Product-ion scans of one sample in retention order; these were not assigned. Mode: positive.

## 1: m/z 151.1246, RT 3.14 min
120.0889	40
119.0856	6
92.0579	100
91.0546	48

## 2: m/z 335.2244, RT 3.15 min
150.1278	100
119.0857	32
91.0547	34

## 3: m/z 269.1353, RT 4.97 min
269.1367	6
207.0990	13
177.0885	100
163.0727	87

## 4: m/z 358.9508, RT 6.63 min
358.9495	11
207.0990	27
202.8819	2
177.0883	100
94.1301	2

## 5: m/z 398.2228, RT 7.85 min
162.1277	100
150.1277	9
119.0858	26
91.0547	31

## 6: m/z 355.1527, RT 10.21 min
355.1524	100
308.8996	5
281.1194	1
271.0688	3
222.8968	1
218.8682	2
204.0629	15
142.9385	30
90.9772	3
83.0859	1
82.9454	5

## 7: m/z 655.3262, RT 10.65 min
655.3256	16
339.1577	100
164.9205	1
142.9387	32

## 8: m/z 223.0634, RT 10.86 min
223.0633	100
209.0117	21
180.1246	15
177.1139	25
164.1181	12
164.0821	25
149.0237	12
140.1189	14
136.0871	25
114.1032	14
111.0920	10
97.0764	11
83.0860	14
82.9455	19

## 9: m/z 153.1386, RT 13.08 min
153.1385	29
140.9754	12
135.9701	24
130.0167	5
118.9677	6
117.9597	44
112.0182	31
111.9686	5
101.0114	18
100.0145	7
98.0077	26
89.0025	100
88.0048	6
79.9971	8

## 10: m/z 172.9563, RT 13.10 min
172.9564	3
150.0142	100
149.9404	29
145.0353	6
132.0037	45
131.9299	16
122.0195	86
108.9141	2
104.0090	5
100.0247	2
99.0037	17
97.0081	4
90.9038	14
80.9932	2

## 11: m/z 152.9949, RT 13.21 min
140.9754	10
135.9702	11
130.0169	8
129.9791	22
117.9598	26
115.9645	5
112.0183	17
111.9687	100
101.0116	8
100.0148	14
98.0077	24
89.0025	75
88.9529	24
88.0048	12

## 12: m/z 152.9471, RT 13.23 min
140.9756	5
135.9702	8
130.0169	8
129.9791	20
117.9597	20
112.0184	8
111.9687	100
102.0224	5
100.0146	7
98.0077	20
89.0025	45
88.9530	23
88.0048	8
79.9977	4

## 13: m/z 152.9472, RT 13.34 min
140.9758	6
135.9702	11
130.0168	15
129.9791	22
117.9599	19
111.9687	100
102.0224	10
101.0107	6
100.0142	6
98.0079	24
93.0703	6
89.0025	40
88.9530	23
88.0047	7

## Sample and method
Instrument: Q Exactive
This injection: run type: standard; material: 25 xenobiotic standards
Study: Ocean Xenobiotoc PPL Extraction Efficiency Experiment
